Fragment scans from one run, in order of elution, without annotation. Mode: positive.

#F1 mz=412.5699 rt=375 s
150.1486: 20, 173.0971: 33, 204.2114: 11, 206.1902: 34, 207.0886: 14, 209.0448: 14, 267.1533: 62, 273.0842: 11,
299.1909: 31, 339.2718: 11, 341.1784: 13, 347.0269: 32, 347.9086: 16, 382.1993: 16, 385.0737: 13, 393.0544: 43,
394.2061: 25, 394.8843: 16, 395.1082: 18, 396.2164: 38, 397.3020: 100, 398.2372: 39

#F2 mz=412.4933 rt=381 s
190.0215: 21, 268.0895: 12, 283.0367: 12, 284.1496: 21, 290.0002: 17, 294.0231: 24, 296.1326: 14, 299.2256: 20,
320.9149: 12, 348.1972: 17, 353.0988: 21, 362.1589: 11, 370.0642: 15, 376.1478: 12, 379.0483: 16, 380.1010: 14,
381.1096: 35, 383.1342: 16, 393.1626: 100, 394.1295: 96, 395.1917: 16, 396.1113: 13

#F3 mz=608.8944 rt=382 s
290.1125: 8, 316.0899: 100, 317.1031: 8, 325.0815: 6, 326.0915: 8, 340.1124: 9, 341.0714: 8, 361.9145: 7,
450.0171: 11, 477.1000: 6, 478.0017: 7, 483.0781: 7, 491.0970: 7, 519.0742: 12, 563.2010: 6, 564.1862: 6,
573.1958: 23, 587.9310: 8, 589.1425: 17, 590.0969: 45, 591.1621: 28, 592.0570: 7

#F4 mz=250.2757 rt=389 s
111.0540: 12, 112.0241: 8, 121.0954: 11, 124.0746: 10, 133.1115: 10, 138.0723: 42, 150.0522: 100, 151.0423: 8,
152.1290: 23, 166.0995: 9, 168.1486: 7, 189.1065: 10, 194.0620: 6, 208.0726: 8, 215.0709: 13, 222.0571: 13,
230.0657: 6, 231.1143: 29, 232.1187: 19, 233.1252: 9, 233.7408: 5, 246.9907: 5

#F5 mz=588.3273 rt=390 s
293.1087: 24, 322.0692: 19, 332.8405: 34, 473.9311: 22, 536.4375: 22, 541.2015: 28, 542.0422: 24, 542.2560: 23,
543.1133: 33, 544.2217: 22, 551.0684: 28, 552.1129: 55, 552.8354: 22, 553.2778: 88, 554.1464: 29, 556.2378: 21,
562.8588: 20, 569.1600: 100, 570.0986: 77, 571.0092: 40, 571.3087: 49, 579.8345: 20

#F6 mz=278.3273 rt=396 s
123.1563: 10, 137.1222: 13, 159.0898: 17, 161.1194: 13, 168.0642: 13, 172.1330: 13, 176.0768: 11, 177.0345: 16,
187.1034: 19, 190.1012: 12, 200.0872: 31, 204.0697: 57, 205.0517: 35, 218.0220: 27, 222.9898: 12, 228.0935: 34,
229.1120: 24, 232.1707: 10, 246.0656: 74, 247.0579: 100, 248.1396: 17, 260.0797: 16

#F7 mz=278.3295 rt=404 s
131.1347: 29, 133.1716: 16, 155.0686: 18, 158.0598: 16, 172.1413: 15, 176.1057: 23, 177.0504: 33, 187.1218: 19,
191.0934: 17, 200.1246: 17, 203.0634: 22, 204.0497: 80, 205.0069: 32, 218.1998: 44, 223.0568: 20, 227.9882: 36,
229.0774: 30, 236.1279: 15, 246.0594: 57, 247.0647: 100, 247.9841: 15, 260.1809: 25

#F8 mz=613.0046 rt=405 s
180.0432: 6, 250.1144: 12, 268.1227: 22, 269.0779: 4, 280.1154: 17, 298.1459: 5, 310.1230: 12, 328.1422: 100,
329.1180: 14, 459.1319: 6, 495.1794: 8, 577.2015: 11, 595.2086: 18

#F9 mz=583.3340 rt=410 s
198.0665: 16, 250.0020: 11, 298.1166: 90, 299.0893: 13, 316.1260: 100, 317.2037: 14, 429.1621: 16, 446.1423: 18,
447.1589: 24, 448.0180: 6, 464.1418: 16, 465.1362: 97, 466.1227: 25, 467.0999: 24, 467.2891: 6, 468.0755: 7,
529.2061: 7, 547.2273: 13, 564.1674: 24, 564.5135: 8, 565.2061: 49, 566.2719: 6

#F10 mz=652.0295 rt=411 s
306.0852: 8, 320.1761: 9, 323.1247: 15, 350.1246: 100, 351.1406: 81, 352.1530: 13, 354.0556: 13, 355.1104: 8,
383.1429: 11, 384.0765: 10, 446.1723: 8, 489.0708: 12, 522.1445: 8, 524.9485: 10, 604.8759: 8, 609.3660: 9,
617.1011: 8, 619.2296: 15, 632.1882: 21, 633.1714: 26, 634.1912: 22, 635.1875: 31

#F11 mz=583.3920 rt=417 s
177.0681: 19, 248.0957: 27, 297.8994: 25, 298.1845: 22, 316.1450: 51, 317.0341: 15, 429.1567: 25, 430.1156: 14,
446.1405: 57, 447.1357: 33, 448.1172: 31, 449.1307: 24, 464.0532: 21, 465.1115: 60, 467.1259: 21, 547.2371: 37,
548.0022: 15, 563.8372: 16, 564.1490: 100, 565.1494: 52, 566.1356: 21, 567.2362: 14

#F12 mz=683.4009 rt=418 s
275.9556: 19, 287.1156: 21, 290.0781: 32, 292.0800: 40, 306.0848: 20, 320.1177: 77, 336.0279: 28, 384.0356: 32,
386.0597: 100, 387.0633: 37, 432.0671: 28, 490.1351: 21, 537.0846: 45, 591.2087: 22, 604.2332: 19, 621.1447: 19,
636.1875: 41, 636.6803: 21, 651.1135: 32, 665.1528: 50, 666.1468: 20, 677.7094: 28

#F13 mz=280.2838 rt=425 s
148.0355: 6, 153.0651: 10, 180.0679: 100, 181.0279: 7, 182.0442: 10

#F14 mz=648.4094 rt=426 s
310.9152: 7, 311.9442: 4, 321.8985: 5, 333.9311: 6, 334.9739: 23, 361.0117: 5, 361.9542: 12, 362.9400: 9,
364.9538: 20, 391.9544: 100, 392.9309: 20, 393.8682: 5, 489.0314: 8, 519.9647: 7, 520.9790: 4

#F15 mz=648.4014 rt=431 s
263.9223: 4, 311.8990: 5, 333.9568: 8, 334.9311: 19, 361.9026: 12, 362.9213: 10, 364.9998: 23, 391.9426: 100,
392.9130: 34, 393.8925: 4, 429.0268: 5, 470.9711: 4, 488.9095: 6, 520.0503: 6

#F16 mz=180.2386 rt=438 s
120.0434: 74, 138.0215: 9, 148.0774: 79, 149.0202: 6, 153.0536: 100

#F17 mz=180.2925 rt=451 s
123.0586: 14, 148.0614: 25, 153.0778: 100, 161.1468: 9, 166.0844: 11

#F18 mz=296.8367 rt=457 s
142.0417: 7, 162.0617: 13, 177.0803: 7, 178.1483: 6, 180.0559: 29, 198.0459: 16, 204.0596: 8, 205.0570: 10,
212.0400: 21, 218.0500: 14, 228.0412: 19, 229.0769: 11, 230.1025: 7, 246.0717: 45, 247.0720: 57, 248.1431: 10,
250.1308: 16, 254.1297: 22, 260.0704: 7, 278.1329: 100, 279.1919: 12, 280.0259: 13

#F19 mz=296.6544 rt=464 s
153.0443: 13, 162.0225: 8, 177.0745: 12, 180.0644: 100, 184.0144: 15, 187.1089: 12, 198.0376: 16, 212.0512: 14,
218.0833: 16, 228.0459: 8, 229.0617: 9, 231.1107: 9, 246.0325: 37, 247.1118: 35, 248.1735: 13, 250.1045: 8,
254.1158: 23, 260.0858: 8, 277.1800: 11, 278.1106: 87, 279.1332: 19, 280.0730: 51

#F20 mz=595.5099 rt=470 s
179.9586: 12, 250.0160: 16, 280.0865: 47, 298.1119: 32, 299.1385: 11, 310.1338: 44, 328.1548: 76, 329.0804: 11,
359.0901: 10, 406.0162: 10, 412.1071: 12, 430.1447: 11, 441.1277: 15, 459.1893: 34, 477.1578: 57, 478.1152: 10,
541.2042: 22, 559.1616: 69, 560.2335: 12, 576.2842: 21, 577.2127: 100, 578.1576: 31

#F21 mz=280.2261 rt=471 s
120.1027: 5, 148.0606: 5, 153.0634: 13, 180.0548: 100, 181.0617: 5, 182.0904: 12, 252.1379: 4

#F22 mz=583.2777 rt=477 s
180.0764: 14, 279.8039: 9, 280.1135: 19, 298.1881: 71, 299.0860: 21, 300.1011: 9, 396.1710: 8, 429.0974: 16,
430.0943: 9, 446.1404: 19, 447.1139: 19, 449.1890: 24, 465.1301: 14, 466.1219: 9, 529.2311: 27, 530.0720: 11,
547.2765: 39, 548.1089: 25, 563.7587: 16, 564.1036: 100, 565.1531: 55, 566.0598: 9

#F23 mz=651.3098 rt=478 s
277.1008: 14, 278.0808: 9, 290.0874: 49, 291.0554: 14, 320.1343: 46, 321.0693: 12, 322.0571: 12, 323.9702: 9,
354.0947: 18, 377.1078: 13, 461.0844: 32, 463.1846: 14, 520.1080: 14, 521.1455: 10, 523.1120: 100, 524.1008: 35,
525.1093: 11, 559.3148: 20, 589.1813: 27, 605.1797: 21, 606.1603: 15, 621.0295: 9

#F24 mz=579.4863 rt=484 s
232.1534: 6, 250.1057: 14, 280.0590: 8, 283.0656: 6, 287.0552: 14, 312.1013: 79, 313.1025: 8, 387.0799: 7,
399.1776: 9, 401.1157: 17, 417.1087: 7, 418.1768: 11, 443.1310: 17, 461.1514: 27, 479.1606: 34, 480.1284: 10,
499.2541: 10, 543.2354: 11, 544.1791: 6, 549.2274: 27, 561.1876: 100, 562.2046: 29

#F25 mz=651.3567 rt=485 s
277.1451: 18, 290.0964: 79, 320.1277: 50, 354.1209: 33, 461.1361: 17, 471.0898: 29, 489.0581: 58, 490.1153: 18,
491.1012: 24, 520.1255: 19, 523.0820: 100, 524.1129: 27, 551.1494: 18, 559.2570: 23, 589.1794: 23, 599.1472: 31,
600.2408: 16, 605.0782: 15, 617.1552: 33, 631.2003: 33, 632.2029: 18, 633.1732: 21

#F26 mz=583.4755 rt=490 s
298.0857: 100, 299.1697: 14, 316.1099: 5, 465.1747: 9, 547.1930: 7, 565.2063: 20, 566.2222: 4

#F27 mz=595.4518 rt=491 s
180.0484: 7, 280.0668: 26, 298.1146: 8, 310.1288: 13, 314.2213: 9, 328.1144: 60, 413.0903: 41, 414.1414: 8,
459.1618: 12, 461.2622: 12, 477.2122: 38, 513.2594: 8, 516.1611: 8, 523.1646: 13, 541.2042: 100, 542.2129: 32,
543.2094: 14, 559.2347: 49, 560.2672: 19, 576.7610: 7, 577.2346: 64, 578.1226: 10

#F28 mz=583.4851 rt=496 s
298.1318: 100, 299.1431: 17, 316.1049: 5, 429.1636: 9, 447.1761: 5, 465.1600: 8, 547.2543: 9, 565.2109: 21,
566.1960: 5

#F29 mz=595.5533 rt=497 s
280.0919: 22, 282.0409: 31, 298.1380: 57, 310.2027: 15, 328.1349: 68, 413.1630: 41, 443.0947: 16, 459.2300: 17,
461.1627: 29, 462.2108: 16, 477.1301: 55, 479.1814: 21, 523.2412: 24, 541.2588: 100, 542.2170: 25, 559.2841: 55,
560.2632: 22, 561.1556: 29, 576.8601: 26, 577.1912: 91, 578.1743: 25, 579.1964: 45

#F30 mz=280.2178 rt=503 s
148.0435: 7, 153.0643: 11, 180.0500: 100, 182.0486: 11

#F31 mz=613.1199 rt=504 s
298.1110: 100, 299.1229: 14, 328.0774: 10, 446.1177: 14, 459.0643: 6, 463.1299: 8, 477.1821: 17, 495.1681: 13,
531.3235: 6, 545.1975: 6, 548.1265: 16, 559.2081: 7, 560.2266: 6, 563.2253: 17, 564.1890: 23, 566.0857: 8,
577.1692: 19, 578.1824: 12, 593.1345: 15, 594.2345: 7, 595.1570: 65, 596.0942: 20

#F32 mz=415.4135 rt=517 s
119.1417: 100, 120.1274: 11, 127.0867: 10, 133.0668: 25, 151.0773: 4, 235.1062: 5, 258.9477: 4, 277.0703: 11,
279.1371: 5, 295.0467: 41, 397.1942: 19, 398.2201: 6

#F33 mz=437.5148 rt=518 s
239.0655: 14, 265.1501: 22, 267.1686: 23, 273.0499: 12, 296.0670: 11, 303.0883: 100, 314.1469: 12, 350.9502: 17,
380.1155: 12, 390.2375: 31, 393.2811: 16, 397.0725: 15, 401.2942: 12, 407.3290: 12, 409.2171: 17, 414.6810: 17,
418.3256: 27, 419.0907: 23, 419.3188: 24, 420.2044: 18, 421.2144: 28, 427.7685: 21

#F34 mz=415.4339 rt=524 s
115.1086: 4, 119.1119: 100, 120.0483: 7, 127.0647: 5, 133.0989: 17, 258.9779: 5, 277.0647: 7, 279.0483: 4,
295.0533: 41, 360.0769: 10, 371.0973: 5, 396.1979: 10, 397.2581: 14, 399.1269: 5

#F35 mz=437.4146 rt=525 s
225.0804: 13, 267.1054: 22, 279.1059: 13, 283.1968: 18, 287.1392: 16, 291.9615: 15, 303.0692: 85, 320.1100: 14,
335.2506: 30, 351.1212: 14, 357.2188: 18, 363.2378: 19, 391.2184: 46, 392.3331: 23, 396.9963: 13, 400.1779: 14,
401.1324: 24, 417.1549: 28, 418.1689: 88, 419.2187: 100, 420.2254: 43, 421.1955: 32

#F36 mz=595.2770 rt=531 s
328.1678: 10, 367.2316: 5, 417.1754: 7, 427.1284: 6, 445.1759: 11, 459.1631: 22, 460.1706: 13, 461.2361: 6,
466.1775: 5, 477.2135: 16, 486.2091: 4, 515.1777: 6, 527.2875: 7, 528.2512: 5, 541.2661: 6, 545.1891: 30,
546.2150: 21, 547.1831: 5, 559.1891: 27, 576.2004: 7, 577.2167: 100, 578.1856: 28

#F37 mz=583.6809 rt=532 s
292.0555: 100, 298.1724: 71, 322.0744: 29, 429.1912: 13, 433.0634: 13, 438.0462: 15, 449.1330: 16, 452.1418: 16,
464.1677: 20, 465.1692: 42, 466.1982: 21, 536.1418: 16, 546.4668: 12, 547.2300: 60, 548.1981: 20, 549.2834: 20,
564.2317: 60, 564.9373: 30, 565.1848: 79, 565.9782: 15, 566.1991: 22, 567.2313: 30

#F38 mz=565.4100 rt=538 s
285.0742: 11, 286.0856: 6, 298.1922: 5, 311.0685: 6, 329.0751: 6, 385.1663: 6, 403.1357: 15, 404.1647: 6,
411.1550: 6, 419.1584: 4, 429.1917: 31, 430.2010: 10, 447.1986: 23, 529.2179: 14, 530.1782: 6, 546.6795: 5,
547.2245: 100, 547.8235: 5, 548.2088: 27

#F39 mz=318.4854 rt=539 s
270.2770: 5, 282.3179: 57, 283.2318: 13, 300.2758: 100, 301.2567: 27

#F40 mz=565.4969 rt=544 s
285.0880: 5, 403.1926: 9, 404.1852: 4, 428.1882: 6, 429.1937: 17, 447.1761: 14, 448.1590: 5, 529.2837: 6,
530.1958: 6, 546.2802: 36, 547.2093: 100, 548.1649: 20

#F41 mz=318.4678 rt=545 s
264.2825: 9, 265.1958: 9, 270.2442: 5, 281.1552: 7, 282.2763: 51, 283.2842: 8, 290.2109: 4, 299.1987: 14,
300.2757: 100, 301.3142: 11

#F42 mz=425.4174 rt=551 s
157.1912: 6, 175.0497: 5, 199.1256: 10, 209.1291: 5, 211.1410: 58, 212.1730: 9, 213.1888: 6, 225.1568: 9,
241.1382: 9, 251.1742: 12, 253.1255: 9, 265.1172: 11, 267.1835: 15, 269.1701: 100, 270.1443: 22, 283.1354: 6,
293.1484: 5, 295.1906: 5, 319.2289: 6, 389.2153: 7, 407.2480: 43, 408.2383: 13

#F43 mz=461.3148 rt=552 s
207.1086: 8, 283.1658: 5, 285.1173: 6, 407.2751: 11, 408.2856: 5, 415.0623: 4, 425.2527: 35, 426.2479: 12,
431.3282: 5, 441.2525: 15, 442.2497: 8, 443.2848: 100, 444.2708: 32

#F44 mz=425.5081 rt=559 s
211.1936: 9, 223.1361: 12, 243.1699: 8, 253.1610: 7, 263.1453: 8, 265.1579: 11, 269.1476: 15, 270.1281: 9,
271.1476: 7, 283.1608: 29, 285.2047: 8, 301.1887: 18, 319.1715: 15, 335.2419: 10, 337.1953: 19, 355.1850: 8,
377.2747: 24, 379.2874: 37, 380.2688: 15, 395.3109: 8, 407.2648: 100, 408.2415: 20

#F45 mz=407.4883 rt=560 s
237.0894: 20, 243.0763: 31, 263.1403: 18, 265.1790: 19, 267.2148: 12, 281.1879: 17, 283.1201: 42, 295.1469: 23,
301.1675: 16, 305.1907: 25, 309.1349: 15, 311.1624: 12, 319.2323: 38, 323.1756: 42, 335.1648: 13, 337.1627: 100,
338.1028: 12, 347.1550: 15, 363.2207: 11, 379.2484: 26, 389.2120: 63, 390.2735: 24

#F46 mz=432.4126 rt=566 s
162.0064: 6, 273.0748: 8, 288.0572: 21, 290.1097: 9, 318.1175: 36, 319.0991: 4, 320.0734: 4, 401.1558: 24,
402.1736: 100, 403.2053: 21, 413.2480: 6, 414.1773: 8, 415.1494: 14

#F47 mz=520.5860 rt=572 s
184.0699: 100, 185.0522: 6, 502.2685: 76, 503.3067: 19

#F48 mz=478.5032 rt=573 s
337.2658: 100, 338.2675: 29, 460.2007: 10

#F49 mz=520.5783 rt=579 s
184.0581: 95, 185.0366: 8, 502.3087: 100, 503.2993: 23, 504.2196: 4

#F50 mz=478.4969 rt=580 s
336.0916: 24, 337.2595: 69, 338.2747: 16, 459.2541: 6, 460.2239: 100, 461.2439: 26

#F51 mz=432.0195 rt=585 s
162.0123: 11, 214.0620: 5, 318.2496: 10, 394.2324: 9, 402.2028: 70, 403.1718: 10, 412.2583: 100, 413.2294: 29,
414.2726: 5, 415.1113: 6

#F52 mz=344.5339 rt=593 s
120.1106: 90, 121.1295: 7, 282.3408: 7, 298.2217: 6, 300.3508: 100, 301.3345: 21

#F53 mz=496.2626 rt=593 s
296.1083: 100, 297.1459: 12, 314.1194: 12

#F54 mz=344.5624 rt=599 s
102.1281: 61, 120.1145: 76, 121.1062: 8, 163.0257: 20, 163.1923: 5, 215.1468: 7, 240.2397: 7, 282.2941: 12,
296.3344: 4, 298.2496: 4, 300.3130: 100, 301.3603: 19, 325.0339: 5, 325.2742: 8, 326.2074: 11, 327.1852: 8

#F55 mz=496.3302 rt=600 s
236.1267: 8, 296.1132: 100, 297.1344: 13, 314.1096: 12, 480.3367: 56

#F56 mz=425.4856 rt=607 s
185.0876: 15, 187.1106: 11, 209.1152: 38, 213.2207: 12, 227.1595: 22, 243.1078: 27, 244.1024: 66, 245.1605: 61,
257.1260: 13, 267.1640: 89, 269.2067: 23, 283.1878: 13, 285.1698: 73, 287.1504: 34, 301.1335: 17, 315.0056: 11,
339.1434: 14, 379.2130: 12, 406.2353: 11, 407.2681: 100, 408.3485: 18, 409.2776: 60

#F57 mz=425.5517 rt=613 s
223.0427: 10, 253.1073: 8, 263.1293: 11, 265.1677: 7, 269.1369: 11, 281.1924: 11, 283.1770: 26, 284.1451: 9,
299.2191: 7, 300.1231: 13, 301.1550: 19, 319.1756: 11, 322.3893: 9, 323.1833: 12, 337.2356: 22, 365.2683: 8,
377.3329: 18, 379.2532: 26, 389.2423: 13, 395.2248: 10, 407.2736: 100, 408.2685: 23

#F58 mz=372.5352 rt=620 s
116.1574: 63, 117.1598: 7, 265.2455: 5, 282.2944: 39, 283.2668: 8, 300.3004: 100, 301.2549: 20, 336.3064: 9,
354.3362: 31, 355.3219: 5

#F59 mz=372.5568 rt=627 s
117.1302: 9, 282.2471: 29, 283.2726: 100, 284.3038: 31, 300.2699: 89, 301.2740: 27, 310.2872: 14, 336.2777: 6,
354.3282: 29, 355.3700: 11

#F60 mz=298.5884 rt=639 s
152.9713: 12, 179.9794: 36, 182.0438: 6, 279.1293: 16, 280.0898: 100, 281.0666: 23

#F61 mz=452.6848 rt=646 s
192.0569: 7, 218.0520: 5, 218.9772: 5, 236.1111: 5, 257.1151: 5, 334.0843: 5, 352.4191: 9, 357.0532: 7,
373.1930: 27, 374.2101: 6, 405.2044: 6, 407.2723: 13, 408.2279: 9, 409.3208: 9, 410.2216: 7, 421.2728: 8,
421.7451: 5, 433.1523: 9, 434.2283: 100, 435.2307: 77, 436.2244: 16, 442.7407: 6

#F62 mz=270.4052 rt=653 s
102.1345: 22, 158.1401: 100, 214.2141: 16

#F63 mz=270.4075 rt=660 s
102.1221: 24, 125.1278: 5, 158.1792: 100, 173.1375: 4, 187.1431: 4, 197.1165: 4, 209.1717: 8, 211.1359: 24,
212.0927: 10, 213.0785: 4, 214.1380: 12, 225.1476: 5, 227.1249: 4, 228.9593: 5, 243.2694: 4, 251.1252: 17

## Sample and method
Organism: Fungi
Mass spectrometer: amaZon X
Preparation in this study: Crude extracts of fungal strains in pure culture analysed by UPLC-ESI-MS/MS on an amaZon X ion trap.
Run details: method: UPLC-ESI-MS/MS, amaZon X; material: crude extract of pure fungal culture; setting: root endosphere isolate
Data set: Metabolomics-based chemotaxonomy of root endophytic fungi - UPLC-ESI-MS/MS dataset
